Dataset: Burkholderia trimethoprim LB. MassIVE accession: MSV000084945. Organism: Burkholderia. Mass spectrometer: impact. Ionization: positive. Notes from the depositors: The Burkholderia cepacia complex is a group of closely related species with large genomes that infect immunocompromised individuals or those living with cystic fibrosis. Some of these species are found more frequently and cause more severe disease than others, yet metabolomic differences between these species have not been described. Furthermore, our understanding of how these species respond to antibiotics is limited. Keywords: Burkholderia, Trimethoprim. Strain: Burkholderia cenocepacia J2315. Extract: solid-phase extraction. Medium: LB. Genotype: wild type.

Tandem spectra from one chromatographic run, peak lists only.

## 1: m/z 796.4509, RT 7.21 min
215.1515=999
229.1681=207
245.1280=203
70.0692=170
739.4596=158
216.1550=156
316.2074=133
230.1262=118
244.1432=95
740.4586=74
155.0911=73
261.0210=71
787.4873=69
101.0772=67

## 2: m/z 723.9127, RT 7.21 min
229.1678=999
261.0230=414
217.1463=388
70.0689=321
136.0838=314
245.1409=272
116.0773=248
235.1574=210
230.1273=175
263.1547=171
721.2870=155
211.1571=149
183.1595=147
215.1518=146

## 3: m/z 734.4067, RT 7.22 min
229.1682=999
70.0692=213
215.1513=162
244.1437=141
230.1713=127
245.1412=118
86.1025=92
344.2012=88
213.1343=70
116.0773=66
261.0222=64
687.3770=63
227.1163=62
263.1529=56

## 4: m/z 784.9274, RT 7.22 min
229.1679=999
230.1278=304
70.0690=186
245.1289=170
360.2138=168
230.1722=133
263.1538=89
211.1561=83
104.0585=78
86.1014=71
244.1431=68
682.4277=66
344.2020=65
261.0238=61

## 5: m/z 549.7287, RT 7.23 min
230.1268=999
261.0222=228
70.0690=227
231.1294=104
337.2436=87
183.1594=79
155.0905=73
213.0994=65
217.1461=58
245.1425=56
252.1489=48
133.0685=44
227.0323=41
199.0364=37

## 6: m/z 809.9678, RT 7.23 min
360.2128=999
361.2163=191
263.1544=184
286.1935=43
459.2867=35
229.1685=34
200.1516=33
261.0226=32
70.0689=31
362.2197=29
808.3515=29
264.1578=26
807.4948=25
228.1480=23

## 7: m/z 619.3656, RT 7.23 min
344.2022=999
312.2467=909
213.1724=766
185.1758=463
227.1160=419
70.0691=320
199.1198=297
86.1015=254
455.2929=193
342.2011=191
345.2043=182
229.1313=161
72.0848=151
245.1427=147

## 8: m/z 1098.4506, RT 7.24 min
594.3597=999
365.2398=761
261.0223=721
330.0843=376
337.2437=351
838.4940=342
595.3627=288
609.3762=247
230.1267=212
245.1427=159
839.4972=152
366.2433=146
505.1576=97
262.0252=93

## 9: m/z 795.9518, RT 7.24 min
215.1518=999
70.0692=165
245.1282=148
229.1687=147
230.1277=129
316.2045=122
739.4564=110
216.1553=99
326.2252=68
155.0902=63
302.1656=62
244.1420=55
740.4608=54
211.1552=51

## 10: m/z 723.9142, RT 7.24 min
229.1679=999
217.1463=823
70.0691=575
245.1416=545
136.0835=521
116.0775=477
235.1576=473
263.1547=318
211.1570=314
261.0221=304
183.1605=192
615.4001=188
326.2272=182
230.1277=178

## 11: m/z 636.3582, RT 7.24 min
166.0959=999
120.0875=507
491.2788=471
227.1157=364
72.0848=363
171.1596=314
553.8480=314
70.0692=302
199.1552=291
265.1708=281
230.1273=245
583.3596=232
116.0774=194
455.2924=184

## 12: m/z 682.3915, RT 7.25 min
360.2129=999
263.1548=536
70.0693=439
361.2166=220
229.1680=208
653.3998=205
340.1822=175
226.1321=174
230.1273=159
453.2740=156
197.1408=144
169.1435=141
244.1443=135
86.1011=134

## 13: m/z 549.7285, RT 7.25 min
230.1270=999
261.0228=222
70.0690=215
231.1304=110
337.2438=86
213.0998=76
183.1601=72
155.0910=70
245.1433=61
217.1467=57
133.0687=41
227.0328=40
252.1497=39
199.0365=35

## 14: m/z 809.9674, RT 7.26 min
360.2131=999
263.1548=215
361.2167=187
229.1680=45
459.2878=41
70.0689=41
286.1936=34
807.4927=33
200.1512=30
807.9981=29
261.0220=27
362.2186=22

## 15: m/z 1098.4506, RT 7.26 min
594.3600=999
365.2400=784
261.0226=728
330.0847=358
337.2435=348
838.4949=306
595.3633=287
230.1268=236
609.3757=233
245.1429=201
839.4981=138
366.2433=129
505.1584=91
217.1464=91

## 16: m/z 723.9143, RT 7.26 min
217.1463=999
229.1681=696
136.0834=480
70.0690=479
245.1412=477
116.0773=422
235.1581=404
261.0222=355
263.1554=324
211.1563=303
183.1608=299
615.3976=170
72.0854=144
230.1261=142

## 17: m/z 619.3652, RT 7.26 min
344.2021=999
312.2469=807
213.1723=790
185.1759=507
70.0691=464
227.1165=382
199.1199=250
342.2021=249
72.0852=221
86.1012=207
455.2923=198
583.3573=194
245.1433=183
118.0929=178

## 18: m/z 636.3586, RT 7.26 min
166.0960=999
120.0879=624
70.0690=610
72.0846=552
491.2784=531
227.1165=473
553.8485=440
116.0776=367
265.1708=362
230.1279=337
171.1593=303
199.1558=293
583.3604=284
199.1195=214

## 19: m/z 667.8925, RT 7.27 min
245.1279=999
70.0691=190
229.1685=163
86.1013=108
246.1306=108
409.3064=101
508.3800=99
310.2310=91
344.2028=71
455.2939=54
211.1569=53
197.1403=52
342.2016=51
244.1446=48

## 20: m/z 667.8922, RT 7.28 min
245.1277=999
70.0691=244
229.1684=164
310.2303=133
86.1015=133
508.3808=108
246.1309=105
409.3057=102
344.2027=93
244.1451=70
342.2026=70
227.1162=69
101.0767=66
583.3591=64

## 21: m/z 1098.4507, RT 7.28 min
594.3600=999
365.2403=741
261.0226=724
337.2443=344
330.0846=328
838.4951=308
595.3625=291
230.1272=249
609.3752=217
245.1425=201
839.4993=148
366.2441=137
217.1465=95
262.0251=89

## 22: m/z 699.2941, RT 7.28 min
261.0227=999
211.1566=985
245.1279=667
183.1605=571
70.0691=501
86.1015=371
229.1678=279
439.3174=271
116.0775=216
227.0330=214
212.1598=185
200.1512=155
199.0368=153
324.2480=141

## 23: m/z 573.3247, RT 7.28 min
229.1684=999
70.0690=323
110.0778=194
219.0932=152
230.1716=130
171.0862=124
450.3153=102
251.1647=86
116.0773=76
247.0897=76
348.2241=76
183.1612=72
392.2527=58
86.1015=52

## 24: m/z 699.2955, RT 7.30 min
211.1569=999
261.0228=959
245.1283=710
183.1605=604
70.0692=536
86.1013=389
116.0774=243
439.3178=242
200.1510=235
229.1685=203
227.0333=194
199.0367=133
326.2282=128
246.1311=128

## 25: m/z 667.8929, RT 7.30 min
245.1282=999
229.1691=396
70.0694=250
344.2027=210
86.1014=185
409.3052=135
227.1158=125
211.1573=124
201.1361=116
310.2310=114
246.1309=108
244.1434=102
213.1726=98
230.1269=92

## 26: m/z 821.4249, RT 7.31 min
230.1270=999
70.0692=681
337.2437=561
245.1285=525
229.1684=517
183.1599=430
155.0906=337
429.2391=298
213.1003=282
365.2416=264
252.1499=213
185.1035=203
244.1440=168
211.1566=158

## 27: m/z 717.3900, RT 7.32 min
245.1281=999
229.1682=522
70.0692=371
215.1515=315
409.2330=211
607.3816=194
244.1439=191
169.1433=166
583.3599=152
246.1312=140
230.1269=135
342.2020=118
508.3063=115
455.2920=113

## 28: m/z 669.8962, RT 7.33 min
229.1688=999
245.1279=491
70.0691=420
344.2014=379
201.1351=363
213.1723=226
227.1156=223
86.1014=210
667.9303=192
212.1155=160
555.8709=149
411.3187=139
211.1558=136
230.1714=134

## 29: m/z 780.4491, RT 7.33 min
326.2264=999
229.1674=514
245.1278=285
327.2296=185
70.0694=145
277.0192=139
230.1710=107
244.1446=106
86.1010=98
230.1272=90
583.3594=82
344.2010=62
227.1156=59
183.1598=58

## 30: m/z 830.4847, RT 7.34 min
245.1278=999
827.4779=142
246.1313=140
229.1682=115
828.4840=112
583.3606=98
244.1419=93
70.0694=92
424.2807=87
325.2066=67
197.1407=56
409.3090=53
344.2028=49
230.1268=48

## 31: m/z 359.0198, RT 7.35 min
223.0249=999
256.0070=959
211.0239=487
240.9830=294
284.0043=257
209.0080=192
257.0110=150
224.0279=131
210.0147=100
208.0026=97
302.0158=88
258.0041=82
212.0298=77
180.0052=54

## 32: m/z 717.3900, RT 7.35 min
245.1275=999
229.1676=531
215.1516=441
70.0688=300
409.2319=243
607.3811=225
583.3589=195
169.1427=147
508.3066=142
244.1433=141
86.1019=135
326.2263=129
116.0773=127
230.1271=119

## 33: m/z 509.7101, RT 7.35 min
261.0222=999
70.0692=389
227.0328=270
199.0356=253
118.0936=209
217.1468=185
227.1168=165
263.0181=158
212.0084=138
199.1192=134
344.2018=133
262.0258=126
245.1420=111
72.0851=100

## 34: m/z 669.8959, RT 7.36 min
229.1682=999
344.2021=705
70.0690=551
245.1278=426
213.1719=380
227.1166=310
201.1350=309
667.9304=258
411.3214=243
86.1019=228
211.1567=208
212.1158=204
199.1193=184
312.2479=182

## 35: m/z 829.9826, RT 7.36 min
245.1273=999
827.4784=150
246.1298=95
583.3569=81
70.0691=80
325.2059=62
229.1678=62
86.1012=61
424.2783=57
244.1441=51
169.1429=42
310.2299=39
409.3052=38
213.1739=36

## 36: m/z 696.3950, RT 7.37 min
245.1278=999
200.1511=292
70.0692=146
583.3581=146
228.1478=145
246.1311=121
630.4075=109
342.2019=104
630.9092=81
86.1014=76
72.0848=74
455.2922=70
414.2422=63
120.0881=55

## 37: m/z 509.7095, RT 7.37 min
261.0222=999
70.0689=264
199.0362=225
227.0333=222
217.1467=163
227.1160=150
263.0189=139
262.0246=131
118.0932=124
344.2029=117
212.0085=98
245.9985=90
199.1200=87
229.1694=82

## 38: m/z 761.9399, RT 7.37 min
244.1437=999
229.1679=782
383.2513=502
245.1278=397
70.0693=286
325.2058=185
321.1740=145
658.0826=138
230.1714=133
759.4815=130
733.5040=122
147.0851=117
286.1945=116
658.4146=114

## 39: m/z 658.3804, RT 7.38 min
245.1276=999
70.0691=263
573.3819=139
72.0852=133
583.3595=125
246.1311=124
573.8855=101
342.2020=95
230.1268=76
229.1685=68
120.0872=68
211.1560=64
86.1012=63
414.2415=62

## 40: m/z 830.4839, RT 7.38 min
245.1279=999
827.4765=173
246.1313=121
229.1684=88
583.3572=86
70.0692=79
828.4814=74
424.2794=68
86.1012=56
310.2312=55
244.1446=53
197.1403=49
325.2052=47
101.0760=45

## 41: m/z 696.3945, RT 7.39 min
245.1277=999
200.1510=307
583.3583=160
228.1476=150
70.0690=138
246.1307=116
342.2015=110
630.4075=109
630.9093=81
86.1014=69
455.2922=69
414.2431=65
72.0849=63
584.3610=54

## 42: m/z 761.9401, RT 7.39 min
244.1429=999
229.1681=663
383.2516=443
245.1288=435
70.0693=351
226.1321=143
325.2050=142
169.1430=134
658.0812=127
147.0849=126
286.1934=124
310.2299=123
658.4170=121
733.5029=117

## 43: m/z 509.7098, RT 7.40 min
261.0224=999
70.0689=300
199.0361=222
227.0333=208
344.2025=182
263.0188=168
118.0928=158
217.1456=148
227.1163=137
262.0249=136
212.0088=111
199.1198=105
245.1421=82
245.9995=79

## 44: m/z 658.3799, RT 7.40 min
245.1280=999
70.0690=282
573.3827=143
72.0850=130
583.3566=105
342.2007=103
246.1306=101
573.8840=99
86.1014=91
120.0876=79
183.1602=75
211.1563=74
205.1092=70
414.2431=67

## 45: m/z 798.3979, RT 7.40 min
245.1274=999
696.4321=817
696.0980=658
696.7664=551
200.1509=327
697.1015=169
246.1323=137
228.1485=135
70.0693=130
583.3574=117
215.1515=99
72.0845=99
455.2928=80
342.2028=75

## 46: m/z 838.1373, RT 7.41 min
245.1272=999
246.1310=116
229.1680=99
70.0692=94
583.3589=87
653.3992=83
455.2909=65
342.2004=64
827.4752=61
340.1811=61
86.1015=59
654.4029=54
101.0770=49
226.1319=48

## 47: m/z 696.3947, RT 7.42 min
245.1277=999
200.1511=304
228.1476=153
583.3579=152
70.0690=144
246.1306=120
630.4082=117
342.2015=112
86.1014=73
630.9092=71
455.2922=66
72.0848=66
414.2426=64
584.3616=52

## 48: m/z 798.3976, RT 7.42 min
245.1277=999
696.4321=847
696.0982=688
696.7662=542
200.1508=315
697.1011=238
583.3565=133
228.1477=129
246.1306=124
630.4071=102
70.0688=101
342.2009=91
697.4343=77
215.1522=77

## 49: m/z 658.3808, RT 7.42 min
245.1275=999
70.0690=245
573.3820=167
583.3585=161
72.0847=125
246.1303=111
573.8865=103
120.0875=90
342.2013=85
86.1012=82
188.0817=76
205.1090=71
229.1674=65
523.8456=62

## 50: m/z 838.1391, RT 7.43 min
245.1276=999
583.3574=122
70.0691=107
246.1312=105
653.4016=105
827.4787=75
342.2009=73
455.2924=56
229.1682=52
340.1827=50
86.1015=50
828.4896=46
230.1276=44
453.2701=39

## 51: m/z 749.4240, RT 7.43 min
229.1681=999
261.0227=275
376.1915=166
245.1363=154
70.0690=153
491.2604=133
230.1721=121
263.1547=96
360.2148=94
229.1144=80
120.0876=70
136.0838=69
116.0769=66
244.1439=60

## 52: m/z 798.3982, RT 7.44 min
245.1275=999
696.4319=798
696.0984=669
696.7651=577
200.1509=257
697.1011=209
583.3592=141
70.0689=136
228.1472=135
246.1302=118
630.4076=103
342.2005=83
72.0844=78
86.1013=73

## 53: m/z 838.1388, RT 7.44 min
245.1273=999
246.1305=130
583.3575=129
653.3998=88
827.4769=81
70.0692=73
453.2708=72
340.1818=66
342.2015=64
455.2918=51
229.1691=50
828.4833=44
244.1462=41
226.1313=40

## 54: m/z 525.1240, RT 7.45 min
395.0821=999
278.9799=624
86.0648=277
507.1415=249
147.0670=245
396.0850=201
115.0933=166
118.0389=146
70.0688=127
397.0784=127
263.9557=122
229.1696=97
230.9738=93
142.0944=90

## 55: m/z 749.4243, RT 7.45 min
229.1679=999
261.0226=390
376.1915=228
245.1304=186
491.2608=177
263.1546=176
70.0690=153
230.1712=130
120.0873=116
360.2130=115
229.1140=100
116.0769=98
244.1447=61
344.2039=55

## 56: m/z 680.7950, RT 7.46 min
230.1269=999
261.0225=264
70.0692=138
231.1302=113
337.2434=100
213.0994=64
365.2409=61
245.1430=51
183.1599=40
263.0192=36
217.1465=36
262.0255=34
263.1543=34
227.0328=33

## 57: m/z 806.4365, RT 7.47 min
230.1268=999
70.0690=177
229.1679=101
231.1299=85
594.3590=82
611.3919=78
245.1286=71
183.1603=69
360.2149=65
337.2416=64
302.1677=55
213.0993=51
365.2387=43
774.4607=38

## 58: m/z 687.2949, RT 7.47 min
215.1516=999
261.0227=769
70.0690=211
227.0325=195
199.0360=185
427.3164=137
216.1550=107
262.0255=87
229.1685=84
263.0176=74
183.1595=62
86.1013=61
185.1751=55
230.1270=53

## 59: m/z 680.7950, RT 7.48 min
230.1267=999
261.0222=284
70.0690=150
337.2433=107
231.1296=106
365.2401=68
213.0993=62
245.1429=45
217.1463=43
183.1601=41
263.0189=39
399.2270=35
262.0251=35
227.0328=34

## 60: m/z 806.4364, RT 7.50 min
230.1265=999
229.1676=231
70.0689=130
231.1309=90
611.3904=76
365.2393=74
183.1595=69
594.3610=60
337.2429=58
244.1448=57
245.1341=57
261.0238=55
211.1562=54
230.1703=47

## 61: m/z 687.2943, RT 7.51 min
215.1513=999
261.0225=904
70.0688=276
227.0327=244
229.1684=190
199.0361=188
250.1334=185
222.1357=170
427.3181=161
183.1599=158
211.1563=123
262.0254=121
245.1301=109
86.1012=94

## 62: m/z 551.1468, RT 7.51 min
291.1624=999
261.0227=577
199.0359=501
227.0326=401
230.1266=215
245.9982=214
70.0689=214
212.0080=205
549.1618=124
244.0060=123
123.0733=100
292.1648=81
262.0252=77
200.0383=77

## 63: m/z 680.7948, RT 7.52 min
230.1266=999
261.0220=270
70.0689=149
337.2427=110
231.1296=104
365.2393=73
213.0992=57
245.1426=50
183.1594=49
217.1461=43
227.0326=41
399.2267=38
262.0248=37
263.0182=36

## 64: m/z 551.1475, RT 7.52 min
291.1628=999
261.0223=664
199.0356=519
227.0331=418
230.1269=303
245.9982=262
212.0087=246
70.0690=188
549.1620=177
244.0060=175
292.1647=164
123.0734=96
116.0774=84
262.0247=75

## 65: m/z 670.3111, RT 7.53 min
215.1513=999
261.0223=595
70.0687=156
216.1545=148
661.3405=123
229.1669=113
316.2044=74
263.0181=72
230.1263=64
86.1008=59
227.0334=59
200.1508=57
308.2138=53
262.0241=51

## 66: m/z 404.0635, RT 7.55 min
269.0091=999
241.0126=592
386.0738=400
118.0720=168
296.0548=152
270.0132=119
358.0779=98
387.0778=98
207.0236=97
242.0156=88
213.0163=85
310.0717=78
311.0789=76
328.0281=71

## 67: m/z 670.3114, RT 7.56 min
215.1514=999
261.0224=437
70.0690=159
216.1536=125
229.1695=102
262.0259=62
263.0192=60
316.2039=55
200.1509=52
230.1281=51
86.1011=46
245.1274=45
308.2134=42
227.0325=41

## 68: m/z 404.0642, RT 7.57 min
269.0096=999
241.0129=519
386.0742=282
118.0722=171
296.0544=141
270.0121=104
213.0163=92
358.0786=90
325.0425=80
387.0756=71
328.0294=69
311.0783=66
287.0206=64
310.0717=64

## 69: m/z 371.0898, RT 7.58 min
240.0649=999
193.0665=713
192.0590=647
323.1034=443
178.0432=336
146.0690=329
238.0496=286
184.0126=185
356.0855=171
241.0698=127
171.0406=127

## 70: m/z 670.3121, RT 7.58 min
215.1515=999
261.0224=497
70.0689=173
229.1677=121
216.1541=84
316.2053=76
262.0264=75
227.0326=72
563.2793=58
245.1280=57
661.3384=56
308.2148=55
86.1014=54
263.0186=54

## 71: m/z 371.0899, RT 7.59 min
240.0650=999
193.0666=799
192.0589=723
323.1026=426
178.0424=417
238.0490=258
146.0683=209
184.0113=198
356.0853=166
148.0844=159
171.0405=151
223.0248=148
324.1034=141

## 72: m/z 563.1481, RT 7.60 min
181.0965=999
363.0608=831
70.0688=262
229.1679=215
344.2024=171
300.0473=170
364.0638=160
232.1098=155
116.0772=137
531.1490=117
182.0994=109
120.0877=105
72.0847=92
171.1603=82

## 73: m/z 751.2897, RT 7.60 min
229.1678=999
261.0223=768
70.0691=213
227.0329=177
245.1285=177
199.0358=132
230.1707=123
136.0830=92
491.3162=85
263.0184=78
235.1579=74
262.0259=72
211.1558=63
183.1608=60

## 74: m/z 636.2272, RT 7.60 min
229.1676=999
261.0222=857
376.2437=656
70.0690=392
227.0318=348
199.0362=331
120.0877=293
217.1460=184
183.1604=122
245.1416=116
230.1703=109
377.2473=96
262.0247=95
86.1006=82

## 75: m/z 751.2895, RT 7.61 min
229.1681=999
261.0221=766
227.0327=182
70.0690=167
199.0363=138
230.1706=110
245.1280=107
262.0253=84
235.1577=82
136.0835=79
263.0192=77
491.3150=73
183.1602=45
211.1566=42

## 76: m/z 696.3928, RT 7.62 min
245.1276=999
70.0687=230
200.1514=184
229.1674=149
583.3577=130
630.9005=114
86.1010=99
342.2023=95
246.1309=95
228.1474=94
120.0882=77
244.1431=75
630.4069=71
455.2921=65

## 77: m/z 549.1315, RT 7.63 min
70.0687=999
230.1263=964
261.0212=496
501.1002=428
531.1517=368
291.1616=362
229.1688=354
116.0772=258
86.1007=240
217.1468=239
110.0770=219
183.1591=196
227.0319=193
155.0911=165

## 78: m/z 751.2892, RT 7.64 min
229.1681=999
261.0224=796
227.0327=182
70.0690=156
199.0365=132
230.1710=103
235.1575=96
262.0251=88
491.3142=80
263.0186=78
245.1275=73
136.0833=70
245.9978=39
211.1563=37

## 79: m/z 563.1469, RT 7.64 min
181.0963=999
363.0612=806
70.0687=196
300.0467=183
232.1105=152
364.0630=147
229.1680=138
531.1489=114
344.2010=112
182.0997=103
365.0597=91
199.1557=89
72.0845=71
120.0872=69

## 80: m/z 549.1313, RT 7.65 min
70.0690=999
230.1268=697
501.1001=446
116.0769=407
291.1620=335
183.1599=323
531.1495=297
86.1011=270
261.0219=255
229.1689=212
469.1250=203
155.0897=197
120.0886=195
72.0842=182

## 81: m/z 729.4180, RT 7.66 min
344.2014=999
200.1509=590
227.1156=345
630.4066=332
228.1473=266
583.3574=261
630.9084=240
463.7795=216
70.0690=212
72.0848=189
199.1189=188
345.2045=183
455.2907=160
342.2007=156

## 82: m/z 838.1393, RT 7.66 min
245.1271=999
229.1685=183
653.3993=109
70.0693=106
244.1420=103
246.1307=97
583.3546=96
344.2027=80
342.2019=70
827.4732=57
86.1013=57
226.1318=56
261.0223=52
230.1260=46

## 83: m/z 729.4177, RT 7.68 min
344.2015=999
200.1507=572
630.4067=339
583.3572=318
227.1158=313
228.1476=275
630.9095=257
463.7792=255
70.0690=202
72.0848=198
345.2053=194
342.2009=181
199.1194=172
455.2910=163

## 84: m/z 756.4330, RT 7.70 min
229.1679=999
230.1707=221
245.1280=148
344.2017=140
263.0183=139
754.3286=135
70.0689=131
215.1511=108
86.1012=75
261.0216=74
753.3340=63
244.1434=63
136.0841=58
227.1146=57

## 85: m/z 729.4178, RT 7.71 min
344.2013=999
200.1508=564
630.4072=376
227.1158=312
583.3578=304
630.9089=269
228.1476=257
463.7795=236
70.0690=193
345.2042=169
72.0847=164
199.1193=160
342.2012=160
455.2906=138

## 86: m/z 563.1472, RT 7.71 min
181.0963=999
363.0613=815
232.1100=157
364.0636=155
300.0467=154
531.1500=104
182.0997=99
365.0583=88
70.0688=71
229.1673=43
333.0131=40
344.2015=36
348.0357=35
201.0901=33

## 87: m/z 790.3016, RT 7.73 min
229.1680=999
261.0222=314
155.0904=216
70.0692=127
230.1714=89
127.0933=81
227.0329=67
530.3276=55
199.0364=54
120.0877=53
302.1677=52
183.1599=41
284.1560=38
262.0256=31

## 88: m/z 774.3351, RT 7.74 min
308.0695=999
183.1595=449
211.1562=337
229.1680=168
336.0667=163
70.0687=162
309.0713=130
116.0771=120
310.0678=71
449.1593=69
326.2277=64
86.1018=54
245.1293=52
230.1269=45

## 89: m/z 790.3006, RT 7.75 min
229.1676=999
261.0219=310
155.0900=248
230.1711=103
127.0935=94
70.0688=93
227.0322=75
120.0872=51
199.0358=49
530.3275=45
302.1671=45
284.1556=40
262.0249=31
263.0193=29

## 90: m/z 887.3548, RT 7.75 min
383.2504=999
261.0218=841
229.1676=620
286.1929=251
245.1421=198
384.2537=186
217.1456=178
330.0838=124
262.0251=109
155.0900=87
70.0690=77
530.3283=72
263.0179=70
227.0327=67

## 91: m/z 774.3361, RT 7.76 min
308.0695=999
183.1592=350
211.1559=326
336.0664=184
229.1674=145
70.0687=143
309.0729=133
116.0774=132
310.0663=107
449.1549=91
326.2266=78
86.1003=58
245.1295=55
184.1633=55
